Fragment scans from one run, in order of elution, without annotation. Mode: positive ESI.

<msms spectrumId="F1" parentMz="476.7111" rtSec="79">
<mz_array>86.095 129.102 130.048 143.118 148.059 152.057 157.133 158.138 177.092 181.101 185.130 196.107 198.124 213.159 216.125 234.129 241.081 263.174 264.099 299.173 355.157 388.675 390.202 395.196 396.208 408.224 424.213 442.218</mz_array>
<intensity_array>46 32 21 21 20 54 100 32 24 21 35 27 21 39 46 23 25 24 25 34 20 28 23 24 44 21 26 32</intensity_array>
</msms>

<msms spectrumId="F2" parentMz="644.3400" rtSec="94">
<mz_array>119.942 171.074 175.121 244.131 245.076 247.114 271.083 272.124 287.091 295.150 298.156 300.119 320.145 354.175 381.191 397.215 410.166 412.067 414.202 431.059 442.221 457.208 458.211 474.226 532.220 602.025 642.290 644.338</mz_array>
<intensity_array>7 10 9 10 10 8 10 10 8 8 9 19 8 8 11 9 7 10 10 11 10 35 11 18 8 8 8 100</intensity_array>
</msms>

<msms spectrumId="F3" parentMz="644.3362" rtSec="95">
<mz_array>102.054 129.105 132.013 143.119 147.078 152.061 171.077 175.116 224.079 226.115 244.129 273.122 274.911 314.153 344.148 367.055 397.089 410.180 444.186 445.107 457.205 459.189 474.232 475.228 478.192 544.180 642.251 644.334</mz_array>
<intensity_array>5 8 6 9 8 5 12 14 5 6 6 8 5 5 5 4 5 5 6 5 21 4 9 6 5 5 7 100</intensity_array>
</msms>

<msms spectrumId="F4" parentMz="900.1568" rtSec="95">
<mz_array>114.056 116.071 117.076 132.063 136.075 136.922 137.078 168.068 199.096 233.131 256.123 262.107 278.783 279.092 279.135 280.138 281.139 314.052 368.174 460.850 527.279 551.121 553.050 622.034 672.281 726.316 768.273 882.879</mz_array>
<intensity_array>3 31 4 2 29 1 2 1 1 1 1 9 1 1 100 8 2 1 1 1 1 1 2 1 1 2 1 1</intensity_array>
</msms>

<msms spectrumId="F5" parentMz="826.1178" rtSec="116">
<mz_array>146.061 159.094 188.071 189.075 205.097 206.100 622.029 623.031 624.032</mz_array>
<intensity_array>3 1 37 4 14 1 100 16 2</intensity_array>
</msms>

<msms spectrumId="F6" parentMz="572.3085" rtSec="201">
<mz_array>84.082 86.095 97.030 104.052 126.055 129.104 136.073 169.094 183.149 197.093 213.133 217.137 229.156 229.189 237.101 239.139 244.137 271.111 284.166 307.125 316.167 365.223 424.188 477.734 486.288 502.583 503.719 542.347</mz_array>
<intensity_array>8 14 7 7 8 8 11 8 27 57 8 8 100 9 7 8 10 8 7 9 19 12 8 10 8 7 9 7</intensity_array>
</msms>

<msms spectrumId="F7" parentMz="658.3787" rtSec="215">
<mz_array>86.095 98.063 110.071 120.079 155.076 173.131 217.133 229.102 245.114 246.111 284.168 310.140 342.163 344.178 367.719 415.739 416.253 425.237 445.668 455.260 468.273 472.292 486.269 583.322 584.332 618.000 623.175 650.391</mz_array>
<intensity_array>22 24 17 43 23 15 24 15 100 14 15 14 27 16 16 17 16 16 20 20 20 16 19 67 16 14 15 16</intensity_array>
</msms>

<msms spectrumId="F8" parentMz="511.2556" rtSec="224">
<mz_array>129.101 158.064 171.081 183.150 184.093 212.060 227.118 229.154 255.112 256.120 258.155 265.023 266.118 311.182 312.914 313.023 322.952 330.875 334.354 339.230 341.821 350.147 359.183 378.912 395.198 425.105 441.164 451.202</mz_array>
<intensity_array>8 11 10 10 9 9 100 21 28 16 14 11 11 8 8 8 11 9 14 10 11 14 13 9 15 12 8 9</intensity_array>
</msms>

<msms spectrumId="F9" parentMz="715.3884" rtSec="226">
<mz_array>84.045 120.086 121.083 129.100 143.120 147.078 154.051 155.080 157.099 171.123 173.138 197.130 213.165 227.177 258.152 319.243 335.235 337.254 338.254 338.891 355.273 414.197 443.748 499.309 500.306 517.317 559.261 652.327</mz_array>
<intensity_array>16 11 11 50 10 12 11 11 10 14 12 14 13 11 13 15 12 46 14 12 28 12 12 100 44 28 11 11</intensity_array>
</msms>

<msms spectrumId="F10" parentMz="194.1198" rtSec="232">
<mz_array>107.049 108.896 109.049 132.961 133.064 134.062 135.042 136.046 138.028 150.937 152.933</mz_array>
<intensity_array>74 6 9 8 8 7 100 34 7 9 8</intensity_array>
</msms>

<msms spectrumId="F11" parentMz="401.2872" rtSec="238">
<mz_array>91.053 97.995 115.959 133.071 133.971 152.972 159.971 168.179 181.123 201.092 210.883 214.131 215.121 230.885 237.003 243.941 245.130 251.173 274.918 281.971 283.089 294.903 298.901 334.995 339.909 369.188 379.177 401.285</mz_array>
<intensity_array>7 8 13 6 12 8 7 8 6 7 7 7 9 7 8 9 8 6 8 7 9 7 11 7 7 11 7 100</intensity_array>
</msms>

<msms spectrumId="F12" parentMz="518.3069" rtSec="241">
<mz_array>112.093 126.023 128.030 133.064 159.089 184.064 200.063 213.051 213.160 245.100 284.874 311.202 337.836 345.135 352.153 385.171 387.265 402.108 412.162 413.271 423.168 431.273 445.936 480.265 488.297 500.300 515.122 518.306</mz_array>
<intensity_array>7 7 6 8 7 7 7 6 7 6 9 8 6 7 7 7 8 10 7 10 6 11 7 8 14 31 7 100</intensity_array>
</msms>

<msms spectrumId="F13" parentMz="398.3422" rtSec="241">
<mz_array>110.078 115.961 128.961 133.968 144.084 155.086 187.028 195.035 197.089 204.895 212.940 234.106 245.155 280.976 282.954 295.802 296.973 316.990 317.116 328.978 398.339</mz_array>
<intensity_array>7 4 4 6 6 4 4 4 5 3 4 4 5 3 3 3 7 7 5 7 100</intensity_array>
</msms>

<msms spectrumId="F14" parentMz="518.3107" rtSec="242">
<mz_array>86.096 110.059 126.055 132.989 181.145 188.923 214.170 243.130 263.187 281.187 300.884 310.047 313.119 317.048 323.020 356.178 372.884 390.919 399.038 413.281 414.277 427.484 441.281 456.301 483.291 491.186 500.295 518.304</mz_array>
<intensity_array>10 9 11 7 11 8 10 8 8 9 8 9 10 9 8 9 8 9 8 26 8 8 8 12 16 9 16 100</intensity_array>
</msms>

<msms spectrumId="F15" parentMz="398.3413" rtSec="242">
<mz_array>95.061 115.958 133.972 140.067 152.140 179.987 225.132 235.127 239.037 239.994 242.990 250.090 256.061 260.961 264.157 265.013 282.129 285.877 290.889 303.068 328.239 333.250 372.966 375.794 396.130 398.342</mz_array>
<intensity_array>6 4 4 6 5 7 8 9 10 4 6 6 3 5 6 4 4 4 6 5 4 5 11 5 4 100</intensity_array>
</msms>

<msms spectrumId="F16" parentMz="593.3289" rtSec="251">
<mz_array>82.945 84.043 87.054 120.081 127.087 162.919 186.002 187.081 194.932 212.028 226.953 244.068 245.112 308.841 314.212 352.764 362.905 363.939 392.877 414.258 443.011 448.874 461.078 482.242 512.897 558.280 561.347 593.329</mz_array>
<intensity_array>10 7 8 8 11 10 8 8 11 9 8 8 8 8 7 10 6 11 7 15 8 9 8 7 7 6 6 100</intensity_array>
</msms>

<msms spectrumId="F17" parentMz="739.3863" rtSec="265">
<mz_array>84.044 86.096 166.080 201.127 222.130 256.168 262.143 312.199 348.093 367.141 378.793 391.105 399.218 418.256 422.271 469.073 492.801 499.229 518.715 541.270 550.170 560.620 634.728 645.380 664.837 672.724 679.265 739.383</mz_array>
<intensity_array>3 8 4 3 3 3 3 3 4 3 3 3 3 3 3 3 3 3 3 3 3 3 3 4 3 3 3 100</intensity_array>
</msms>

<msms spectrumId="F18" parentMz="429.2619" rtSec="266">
<mz_array>80.948 86.092 129.101 158.907 158.962 167.058 185.076 201.171 210.118 211.150 214.921 244.137 250.958 260.994 282.186 282.879 295.224 298.142 333.998 337.247 341.048 344.011 358.066 368.051 410.073 426.259 429.261</mz_array>
<intensity_array>13 12 5 11 13 16 12 7 9 5 7 14 6 12 11 11 19 12 5 8 14 11 9 13 11 12 100</intensity_array>
</msms>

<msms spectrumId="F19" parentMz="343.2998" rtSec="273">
<mz_array>83.087 101.950 114.095 147.115 152.975 161.133 169.096 187.143 200.137 210.945 216.968 240.232 241.236 245.202 249.090 253.186 258.978 259.098 276.997 301.115 307.153 315.076 323.226 327.263</mz_array>
<intensity_array>18 10 8 8 12 12 9 8 10 9 12 100 13 12 5 7 9 8 13 7 8 9 8 8</intensity_array>
</msms>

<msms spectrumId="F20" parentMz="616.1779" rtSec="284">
<mz_array>101.987 124.003 125.990 227.029 229.946 264.023 294.977 311.931 331.957 346.771 353.958 373.029 374.852 378.890 384.172 399.385 412.928 418.912 442.110 449.161 455.987 494.089 521.201 540.011 557.169 558.170 573.300 581.286</mz_array>
<intensity_array>35 38 60 22 27 20 22 22 46 21 29 25 23 22 20 25 21 23 23 34 38 32 27 100 69 23 22 26</intensity_array>
</msms>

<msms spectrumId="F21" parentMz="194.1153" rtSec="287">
<mz_array>84.960 91.060 95.052 103.028 107.049 108.050 118.014 118.911 123.962 131.001 135.044 153.068 154.072 177.046 188.928 192.103 192.172</mz_array>
<intensity_array>10 5 6 7 100 14 7 8 4 5 93 7 6 6 6 4 4</intensity_array>
</msms>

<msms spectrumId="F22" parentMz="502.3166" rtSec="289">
<mz_array>96.923 97.026 119.084 133.064 213.109 300.904 341.165 351.164 355.271 365.122 379.234 391.180 397.267 409.190 410.179 427.195 431.094 435.258 453.257 454.266 454.325 463.211 464.289 465.870 466.260 472.269 500.779 502.319</mz_array>
<intensity_array>11 9 12 11 10 10 13 10 13 13 10 10 34 15 9 11 11 12 100 39 9 19 19 10 10 12 10 74</intensity_array>
</msms>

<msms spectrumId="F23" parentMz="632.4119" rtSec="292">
<mz_array>213.162 245.155 313.216 337.254 338.257 355.264 356.267 357.274 373.274 374.277 401.254 410.257 410.760 411.259 428.269 428.771 429.228 431.279 432.280 437.769 447.242 448.246 451.236 465.254 466.261 467.254 483.263 484.267</mz_array>
<intensity_array>2 3 1 3 1 100 30 3 22 6 1 4 4 1 2 1 3 12 4 1 15 3 1 22 6 1 6 1</intensity_array>
</msms>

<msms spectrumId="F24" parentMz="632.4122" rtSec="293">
<mz_array>147.120 159.118 213.168 245.151 259.170 319.244 337.249 338.262 355.264 356.267 357.266 373.273 374.280 401.249 419.261 428.269 429.233 431.276 432.281 437.270 447.243 448.244 449.289 465.254 466.255 467.263 483.264 484.267</mz_array>
<intensity_array>2 2 3 2 2 3 7 2 100 33 3 25 8 2 4 2 2 15 4 3 16 4 2 32 10 2 8 3</intensity_array>
</msms>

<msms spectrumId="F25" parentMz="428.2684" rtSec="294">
<mz_array>81.069 107.084 119.083 133.103 147.118 159.117 161.132 199.146 201.166 213.165 215.179 227.140 227.182 241.197 245.155 247.169 261.188 273.188 319.235 337.252 355.263 356.266 357.272 373.273 374.277 393.205 411.222 412.224</mz_array>
<intensity_array>2 2 2 2 3 1 2 3 2 5 1 2 3 2 4 2 3 2 2 3 100 22 3 7 1 1 5 2</intensity_array>
</msms>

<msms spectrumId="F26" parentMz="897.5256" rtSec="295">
<mz_array>80.948 223.111 355.268 373.272 431.273 432.296 450.271 453.261 454.255 465.238 471.273 489.153 489.236 490.240 491.231 492.232 580.681 596.814 651.883 652.888 670.335 713.423 825.324 829.583 840.550 861.545 863.533 897.539</mz_array>
<intensity_array>7 2 5 2 12 4 2 13 2 3 3 2 100 21 44 3 2 2 3 2 2 2 2 3 4 4 4 2</intensity_array>
</msms>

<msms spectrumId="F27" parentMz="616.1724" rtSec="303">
<mz_array>149.951 168.003 204.971 210.980 226.090 248.920 274.929 285.960 351.950 367.959 393.975 395.958 411.077 413.975 418.824 455.996 457.971 475.988 478.004 479.756 540.002 553.244 557.161 558.009 563.728 572.133 614.182 616.177</mz_array>
<intensity_array>21 17 17 17 20 17 24 16 17 17 48 26 20 37 17 25 16 26 30 18 100 23 31 33 16 16 20 88</intensity_array>
</msms>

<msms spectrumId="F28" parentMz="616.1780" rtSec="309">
<mz_array>85.064 99.987 161.022 164.928 208.965 212.916 264.097 273.166 289.947 290.929 326.406 355.146 364.237 391.969 395.975 415.976 452.697 475.991 477.994 498.148 540.003 557.164 558.030 558.173 566.176 602.000 613.365 616.173</mz_array>
<intensity_array>23 22 24 25 23 27 21 24 33 26 26 23 26 37 20 40 23 31 31 21 96 70 37 28 22 21 26 100</intensity_array>
</msms>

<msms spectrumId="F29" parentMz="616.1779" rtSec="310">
<mz_array>90.969 120.080 140.067 158.961 182.078 186.961 193.085 206.973 226.951 230.916 331.111 333.944 334.955 344.972 393.973 398.873 412.797 415.969 455.984 477.991 497.141 523.818 530.712 539.999 557.162 558.044 558.173 616.175</mz_array>
<intensity_array>11 11 13 20 12 12 10 13 11 13 11 15 11 14 11 11 15 17 17 15 13 11 15 24 35 15 22 100</intensity_array>
</msms>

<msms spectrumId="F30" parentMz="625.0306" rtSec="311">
<mz_array>269.936 331.952 393.969 413.977 415.972 455.988 475.995 477.990 540.007 541.010 558.017 622.029 623.031</mz_array>
<intensity_array>1 1 2 1 2 3 3 6 10 2 4 100 17</intensity_array>
</msms>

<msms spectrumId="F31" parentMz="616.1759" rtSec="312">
<mz_array>80.949 139.047 227.979 248.979 252.935 269.832 271.012 274.914 297.862 310.986 359.970 415.968 419.008 422.215 443.048 443.954 477.997 495.998 539.818 540.019 541.131 557.103 557.161 558.018 558.170 559.780 614.170 616.174</mz_array>
<intensity_array>11 18 14 12 14 16 13 11 17 11 11 27 12 16 17 13 12 12 16 20 17 11 61 23 42 17 12 100</intensity_array>
</msms>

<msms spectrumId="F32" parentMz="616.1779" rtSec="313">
<mz_array>128.953 180.902 188.002 211.147 278.895 306.880 308.937 310.957 322.942 372.954 376.856 386.835 387.005 393.271 420.873 442.318 455.997 468.776 477.983 481.010 540.009 557.159 557.997 558.167 559.171 584.119 614.180 616.181</mz_array>
<intensity_array>10 7 8 7 11 7 6 6 7 11 8 7 9 7 6 6 9 10 14 8 9 58 12 31 11 6 9 100</intensity_array>
</msms>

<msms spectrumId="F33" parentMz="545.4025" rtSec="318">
<mz_array>81.070 140.968 226.162 228.905 242.917 249.977 275.078 287.075 295.048 306.994 324.236 342.864 342.910 353.837 369.015 371.023 374.882 385.987 391.891 406.837 409.161 413.250 440.847 474.970 502.286 508.296 509.303 545.401</mz_array>
<intensity_array>3 2 1 2 3 2 2 2 2 2 3 2 3 2 2 1 2 2 2 4 2 2 2 2 2 5 1 100</intensity_array>
</msms>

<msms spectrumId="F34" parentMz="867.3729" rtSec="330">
<mz_array>90.975 120.079 128.082 213.088 218.918 221.003 259.106 262.954 292.905 308.196 324.057 384.929 388.907 394.879 439.254 453.171 454.175 455.175 527.752 570.725 572.854 631.312 656.807 743.052 757.262 774.520 815.853 846.197</mz_array>
<intensity_array>5 5 4 4 4 4 6 4 4 6 6 5 4 5 4 100 13 11 7 4 6 4 4 5 5 7 5 4</intensity_array>
</msms>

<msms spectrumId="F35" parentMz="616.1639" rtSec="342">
<mz_array>115.957 128.953 130.966 136.065 187.034 220.931 227.925 266.880 287.953 327.066 328.805 393.973 403.123 407.856 412.916 415.970 431.278 433.991 483.131 499.159 502.766 513.127 540.004 557.161 558.007 558.179 567.205 614.196</mz_array>
<intensity_array>18 31 17 21 28 19 29 17 16 15 16 48 17 27 22 17 18 18 21 22 16 16 48 100 19 75 19 17</intensity_array>
</msms>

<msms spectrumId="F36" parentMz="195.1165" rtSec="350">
<mz_array>84.957 98.062 100.073 107.049 108.052 135.044 136.046 136.143 137.055 153.145 154.074 172.068 175.014 178.089</mz_array>
<intensity_array>16 21 8 13 24 100 5 6 9 10 8 8 7 9</intensity_array>
</msms>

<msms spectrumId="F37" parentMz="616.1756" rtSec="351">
<mz_array>156.050 168.053 216.919 222.872 264.852 290.930 337.083 340.270 344.739 373.946 393.967 394.010 415.972 438.277 455.990 458.011 472.262 475.996 477.984 483.136 529.229 539.998 547.212 550.051 557.172 558.163 567.198 616.178</mz_array>
<intensity_array>7 7 6 6 7 10 7 8 6 8 13 7 6 6 15 6 8 8 8 7 9 17 7 7 29 26 8 100</intensity_array>
</msms>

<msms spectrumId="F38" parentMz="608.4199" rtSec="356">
<mz_array>149.136 161.135 163.150 181.126 189.167 195.138 207.139 215.177 229.193 249.188 261.182 321.259 339.264 340.268 357.280 358.285 359.288 394.259 403.768 412.274 412.774 431.246 432.242 449.258 450.259 467.268 468.269 608.424</mz_array>
<intensity_array>4 3 2 2 2 3 2 2 2 3 2 2 4 2 100 27 3 2 3 4 3 9 4 25 7 13 2 3</intensity_array>
</msms>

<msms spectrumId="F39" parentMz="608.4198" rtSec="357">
<mz_array>147.118 161.132 175.149 203.182 215.180 221.156 247.161 275.200 339.267 357.280 358.281 359.286 394.772 403.263 403.767 412.278 412.772 415.279 421.288 431.246 432.249 449.259 450.260 467.267 468.270 473.284 590.903 608.419</mz_array>
<intensity_array>4 3 3 2 3 3 2 2 5 100 25 4 3 6 4 2 4 2 2 19 4 24 5 19 4 2 2 2</intensity_array>
</msms>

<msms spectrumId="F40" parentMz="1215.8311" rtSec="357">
<mz_array>431.257 432.266 433.256 437.264 449.254 823.540 824.543 825.546 826.557 827.535 829.557 830.561</mz_array>
<intensity_array>7 2 1 9 2 100 52 16 2 2 23 4</intensity_array>
</msms>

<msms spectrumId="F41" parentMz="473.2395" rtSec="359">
<mz_array>79.020 80.947 82.944 83.058 127.077 140.070 183.909 196.989 251.040 300.985 310.132 332.154 374.204 395.242 413.242 415.232 415.279 416.270 419.032 425.245 431.251 433.292 435.757 436.242 437.265 438.268 449.258 467.283</mz_array>
<intensity_array>14 99 26 10 13 14 10 19 10 12 11 10 13 10 21 12 67 19 18 10 44 27 12 11 100 22 41 14</intensity_array>
</msms>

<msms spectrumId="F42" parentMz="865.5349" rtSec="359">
<mz_array>76.039 80.948 82.946 95.084 247.050 284.957 423.910 433.254 435.235 437.263 438.266 456.279 473.241 474.245 475.239 476.248 478.965 561.122 573.241 613.260 627.888 629.139 638.905 641.325 679.843 774.403 794.194 862.480</mz_array>
<intensity_array>3 17 3 3 3 3 3 4 3 31 10 3 100 16 33 11 3 3 3 5 3 3 4 3 3 3 3 3</intensity_array>
</msms>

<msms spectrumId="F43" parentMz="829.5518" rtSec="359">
<mz_array>134.014 226.953 240.168 274.039 340.321 357.283 376.289 414.146 415.291 433.289 435.244 436.155 436.239 437.190 437.264 438.206 438.268 439.204 439.279 468.286 593.801 628.870 660.219 757.508 764.246 807.548 825.535 826.030</mz_array>
<intensity_array>2 2 2 2 2 2 2 2 4 3 5 2 3 15 100 3 24 3 3 2 2 2 2 2 2 2 2 2</intensity_array>
</msms>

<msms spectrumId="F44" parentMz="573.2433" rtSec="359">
<mz_array>87.058 137.005 163.146 183.148 195.138 208.089 215.177 219.129 229.119 359.288 415.269 431.246 433.258 434.960 435.238 437.209 437.263 438.199 438.265 451.216 495.217 505.253 506.268 509.345 520.179 529.221 549.239 573.237</mz_array>
<intensity_array>7 13 8 8 7 9 5 7 6 6 9 8 11 9 12 18 100 8 31 13 8 32 17 7 10 12 7 6</intensity_array>
</msms>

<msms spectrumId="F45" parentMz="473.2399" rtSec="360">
<mz_array>80.949 82.943 147.111 221.098 265.025 287.946 290.886 298.767 356.946 357.652 413.237 415.284 416.288 422.234 431.252 432.246 433.289 434.250 434.657 437.267 438.273 439.282 447.237 449.256 454.286 454.332 459.227</mz_array>
<intensity_array>100 17 10 8 7 5 6 12 6 6 28 79 18 12 61 13 25 10 5 80 16 12 6 31 14 7 8</intensity_array>
</msms>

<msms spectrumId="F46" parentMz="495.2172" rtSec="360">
<mz_array>82.080 87.040 105.064 115.091 183.050 187.978 226.943 247.077 300.055 358.278 375.155 392.132 431.242 433.206 437.192 437.216 437.265 438.268 439.276 440.806 441.192 455.279 459.330 495.221</mz_array>
<intensity_array>8 9 7 8 6 8 7 7 10 14 4 9 6 5 4 7 100 22 16 5 8 8 7 7</intensity_array>
</msms>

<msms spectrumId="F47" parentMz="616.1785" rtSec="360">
<mz_array>146.016 158.969 164.963 212.917 227.173 262.943 292.923 314.174 388.209 393.980 411.189 415.001 415.289 434.219 437.248 438.264 449.256 450.237 478.668 536.690 540.020 555.169 557.156 558.180 572.157 580.203 614.187 616.178</mz_array>
<intensity_array>6 6 7 6 5 7 5 7 6 6 11 7 6 7 6 10 7 7 7 6 20 15 17 10 8 7 10 100</intensity_array>
</msms>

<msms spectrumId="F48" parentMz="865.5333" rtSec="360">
<mz_array>80.949 82.945 126.030 187.118 226.939 230.106 231.121 431.250 437.263 438.266 467.066 469.198 473.153 473.241 474.236 475.241 476.237 477.238 481.360 495.253 517.254 593.156 659.138 681.136 716.024 742.169 760.270 801.631</mz_array>
<intensity_array>15 15 5 4 4 5 5 7 24 16 4 5 5 100 19 41 12 7 5 6 6 7 4 5 6 4 6 6</intensity_array>
</msms>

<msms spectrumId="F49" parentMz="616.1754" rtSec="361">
<mz_array>128.950 140.944 193.122 202.992 223.117 232.922 333.948 382.138 411.198 413.955 413.984 437.265 438.273 450.875 456.008 477.989 478.975 495.225 539.992 546.211 553.703 557.163 558.020 558.176 567.223 573.267 614.170 616.177</mz_array>
<intensity_array>6 5 7 6 6 7 6 6 8 6 8 13 16 6 6 6 6 9 10 6 7 30 10 13 8 6 6 100</intensity_array>
</msms>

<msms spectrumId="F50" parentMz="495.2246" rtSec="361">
<mz_array>84.077 104.068 118.969 122.950 128.953 130.106 156.986 184.889 236.133 290.203 309.022 320.686 326.662 357.280 412.200 415.162 416.200 437.264 438.266 440.274 445.118 451.244 459.280 478.290 493.227</mz_array>
<intensity_array>5 5 9 6 6 8 3 6 5 5 8 4 7 6 3 5 7 100 18 9 6 6 4 6 11</intensity_array>
</msms>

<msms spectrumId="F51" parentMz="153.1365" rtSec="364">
<mz_array>82.062 83.973 95.088 107.084 109.078 111.092 112.096 116.055 125.109 127.085 138.114 151.026 153.138</mz_array>
<intensity_array>11 5 8 10 8 20 12 14 9 10 8 7 100</intensity_array>
</msms>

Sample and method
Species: Bifidobacterium breve
MS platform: maXis
Medium: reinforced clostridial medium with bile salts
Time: 72 h anaerobic incubation
Material: bacterial culture
Extract: methanol
Method: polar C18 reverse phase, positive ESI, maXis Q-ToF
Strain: Bifidobacterium breve JCP7499
Project: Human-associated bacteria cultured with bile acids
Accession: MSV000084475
